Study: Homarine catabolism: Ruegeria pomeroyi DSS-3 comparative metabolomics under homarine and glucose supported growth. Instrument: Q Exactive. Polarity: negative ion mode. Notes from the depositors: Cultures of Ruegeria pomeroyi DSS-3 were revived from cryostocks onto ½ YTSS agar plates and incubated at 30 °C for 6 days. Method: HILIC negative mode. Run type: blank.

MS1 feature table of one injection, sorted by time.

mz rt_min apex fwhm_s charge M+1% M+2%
272.1112 6.98 3.7e4 19 - - -
215.1283 7.00 4.6e4 26 - - -
61.0269 7.02 4.1e4 24 - - -
78.9176 7.02 3.7e4 29 - - -
228.0886 7.02 3.4e4 9 - - -
88.9868 7.05 4.1e4 13 - - -
287.1221 7.06 3.9e4 21 - - -
233.9238 7.08 3.4e4 15 - - -
112.0140 7.13 7.4e4 29 - - -
130.0863 7.14 3.8e4 10 - - -
123.9699 7.22 6.3e4 21 - - -
92.0241 7.24 3.5e5 4 - - -
131.0352 7.24 3.5e5 4 - - -
124.0505 7.24 3.1e5 4 - - -
95.0238 7.24 3.1e5 4 - - -
135.0665 7.24 3.0e5 6 - - -
118.0399 7.24 2.7e5 4 - - -
150.0663 7.24 2.6e5 4 - - -
110.0348 7.24 2.6e5 4 - - -
147.0666 7.24 2.5e5 5 - - -
175.0617 7.24 2.5e5 6 - - -
108.0191 7.24 2.4e5 7 - - -
123.0552 7.24 2.2e5 5 - - -
105.0446 7.24 2.2e5 5 - - -
171.0668 7.24 2.1e5 6 - - -
130.0400 7.24 2.1e5 6 - - -
159.0667 7.24 2.1e5 4 - - -
157.0510 7.24 2.0e5 6 - - -
160.0620 7.24 2.0e5 6 - - -
149.0458 7.24 2.0e5 6 - - -
138.0662 7.24 1.9e5 5 - - -
98.0235 7.24 1.8e5 4 - - -
177.0773 7.24 1.8e5 6 - - -
125.0345 7.24 1.8e5 4 - - -
97.0394 7.24 1.6e5 4 - - -
111.0188 7.24 1.5e5 5 - - -
108.0554 7.24 1.5e5 6 - - -
189.0774 7.24 1.5e5 4 - - -
161.0457 7.24 1.4e5 5 - - -
121.0396 7.24 1.2e5 6 - - -
164.0457 7.24 1.2e5 6 - - -
152.0456 7.24 1.2e5 5 - - -
162.0664 7.24 1.2e5 4 - - -
187.0618 7.24 1.2e5 6 - - -
172.0620 7.24 1.2e5 7 - - -
191.0568 7.24 1.1e5 4 - - -
173.0823 7.24 1.1e5 5 - - -
134.0713 7.24 1.1e5 5 - - -
137.0345 7.24 1.1e5 5 - - -
190.0727 7.24 1.0e5 6 - - -
138.0298 7.24 1.0e5 7 - - -
90.0085 7.24 9.6e4 5 - - -
133.0397 7.24 9.5e4 5 - - -
198.0778 7.24 9.4e4 10 - - -
94.0286 7.24 8.9e4 5 - - -
174.0777 7.24 8.9e4 6 - - -
113.0345 7.24 8.8e4 5 - - -
135.0302 7.24 8.7e4 5 - - -
173.0459 7.24 8.6e4 6 - - -
123.0188 7.24 8.2e4 8 - - -
127.0502 7.24 8.2e4 5 - - -
72.9918 7.24 8.0e4 5 - - -
216.0885 7.24 8.0e4 11 - - -
135.0553 7.24 7.4e4 18 - - -
146.0349 7.24 7.0e4 15 - - -
165.0773 7.24 6.7e4 11 - - -
139.0502 7.24 6.4e4 8 - - -
98.0348 7.24 6.3e4 15 - - -
151.0504 7.24 5.9e4 7 - - -
120.0192 7.24 5.9e4 6 - - -
164.0820 7.24 5.9e4 8 - - -
150.0299 7.24 5.8e4 12 - - -
225.0890 7.24 5.6e4 6 - - -
112.0504 7.24 5.5e4 24 - - -
87.0188 7.24 4.9e4 19 - - -
85.9983 7.24 4.8e4 18 - - -
158.0716 7.24 4.2e4 12 - - -
61.0168 7.25 6.5e4 5 - - -
328.1487 7.31 8.2e4 23 - - -
61.0361 7.31 6.7e4 6 - - -
119.0603 7.31 5.5e4 7 - - -
155.0088 7.31 4.5e4 23 - - -
239.1046 7.31 3.4e4 9 - - -
214.0813 7.33 7.9e4 11 - - -
84.9894 7.33 4.4e4 31 - - -
188.9387 7.33 4.4e4 72 - - -
160.0507 7.33 3.8e4 4 - - -
128.0342 7.34 1.9e5 19 - - -
100.0028 7.34 5.0e4 9 - - -
226.8545 7.34 3.4e4 12 - - -
159.0289 7.36 1.6e5 16 - - -
95.9829 7.36 7.5e4 12 - - -
124.9903 7.37 1.2e5 17 - - -
128.9928 7.37 7.7e4 15 - - -
300.9632 7.37 4.5e4 12 - - -
125.9936 7.37 3.5e4 13 - - -
80.9639 7.39 3.5e5 8 - - -
79.9561 7.39 4.1e4 24 - - -
256.0859 7.40 7.1e4 24 - - -
150.0298 7.42 4.5e4 5 - - -
121.0508 7.45 3.1e5 4 - - -
130.0399 7.45 3.0e5 4 - - -
133.0509 7.45 2.3e5 5 - - -
163.0616 7.45 2.0e5 6 - - -
159.0667 7.45 2.0e5 4 - - -
198.0778 7.45 1.2e5 4 - - -
162.0664 7.45 1.2e5 6 - - -
172.0620 7.45 1.1e5 6 - - -
135.0665 7.45 9.2e4 4 - - -
160.0507 7.45 7.9e4 8 - - -
115.0326 7.45 7.4e4 11 - - -
161.0823 7.45 6.8e4 5 - - -
94.0286 7.45 5.4e4 6 - - -
158.0463 7.45 4.9e4 15 - - -
184.0620 7.45 4.5e4 10 - - -
191.0932 7.45 4.3e4 15 - - -
242.1037 7.45 3.8e4 8 - - -
148.0506 7.47 2.9e5 5 - - -
118.0399 7.47 2.8e5 4 - - -
131.0353 7.47 2.7e5 4 - - -
136.0505 7.47 2.7e5 7 - - -
171.0668 7.47 2.7e5 4 - - -
157.0510 7.47 2.6e5 4 - - -
147.0666 7.47 2.4e5 4 - - -
186.0777 7.47 1.9e5 4 - - -
175.0618 7.47 1.6e5 6 - - -
90.0085 7.47 1.6e5 7 - - -
146.0714 7.47 1.3e5 6 - - -
144.0556 7.47 1.3e5 5 - - -
89.0132 7.47 8.5e4 6 - - -
216.0885 7.47 8.2e4 6 - - -
185.0824 7.47 7.4e4 6 - - -
161.0457 7.47 7.1e4 7 - - -
200.0936 7.47 7.0e4 7 - - -
190.0727 7.47 6.5e4 5 - - -
146.0350 7.47 6.3e4 6 - - -
202.0728 7.47 5.6e4 11 - - -
119.0239 7.47 5.6e4 9 - - -
110.0428 7.47 3.9e4 12 - - -
208.9340 7.47 3.6e4 23 - - -
151.0616 7.48 2.8e5 17 - - -
95.9830 7.48 5.6e4 5 - - -
235.9532 7.50 9.4e4 39 - - -
325.0277 7.50 5.1e4 16 - - -
137.9856 7.50 4.3e4 7 - - -
116.0341 7.51 3.4e4 34 - - -
156.9432 7.53 5.9e4 25 - - -
61.0164 7.55 8.7e4 8 - - -
88.9868 7.55 3.6e4 28 - - -
71.0126 7.58 3.7e4 15 - - -
131.0833 7.59 2.1e5 15 - - -
266.0855 7.59 5.8e4 9 - - -
174.9611 7.59 4.5e4 26 - - -
87.0187 7.61 4.0e4 16 - - -
239.0663 7.61 3.7e4 15 - - -
117.0182 7.62 4.0e4 19 - - -
234.9212 7.62 3.7e4 12 - - -
310.9020 7.64 9.9e4 27 - - -
162.0776 7.64 6.5e4 31 - - -
144.9745 7.64 4.4e4 8 - - -
130.0863 7.64 4.3e4 14 - - -
178.9961 7.65 4.8e4 14 - - -
164.0821 7.65 4.8e4 6 - - -
233.9238 7.67 5.2e4 24 - - -
232.9243 7.69 2.9e5 28 - - -
164.0344 7.69 6.9e4 38 - - -
61.0261 7.69 5.1e4 46 - - -
174.9539 7.70 1.6e5 28 - - -
226.8519 7.70 4.2e4 26 - - -
95.9749 7.72 8.0e4 87 - - -
137.9856 7.72 3.6e4 10 - - -
288.1257 7.72 3.5e4 8 - - -
135.0665 7.73 8.5e4 9 - - -
121.0283 7.73 8.2e4 62 - - -
143.0564 7.73 6.1e4 21 - - -
171.0667 7.75 3.5e5 4 - - -
130.0399 7.75 3.2e5 4 - - -
92.0242 7.75 3.1e5 14 - - -
157.0510 7.75 3.1e5 4 - - -
133.0509 7.75 3.0e5 6 - - -
131.0353 7.75 2.9e5 5 - - -
159.0667 7.75 2.5e5 4 - - -
123.0552 7.75 2.4e5 6 - - -
107.0432 7.75 2.3e5 6 - - -
122.0348 7.75 2.0e5 5 - - -
147.0666 7.75 2.0e5 6 - - -
186.0777 7.75 2.0e5 6 - - -
162.0664 7.75 1.7e5 4 - - -
146.0714 7.75 1.6e5 5 - - -
198.0779 7.75 1.5e5 5 - - -
189.0773 7.75 1.5e5 5 - - -
149.0459 7.75 1.4e5 4 - - -
173.0823 7.75 1.4e5 4 - - -
144.0557 7.75 1.2e5 4 - - -
121.0396 7.75 1.2e5 7 - - -
187.0619 7.75 1.1e5 5 - - -
90.0085 7.75 1.1e5 5 - - -
177.0773 7.75 1.0e5 6 - - -
172.0620 7.75 1.0e5 12 - - -
190.0727 7.75 9.1e4 14 - - -
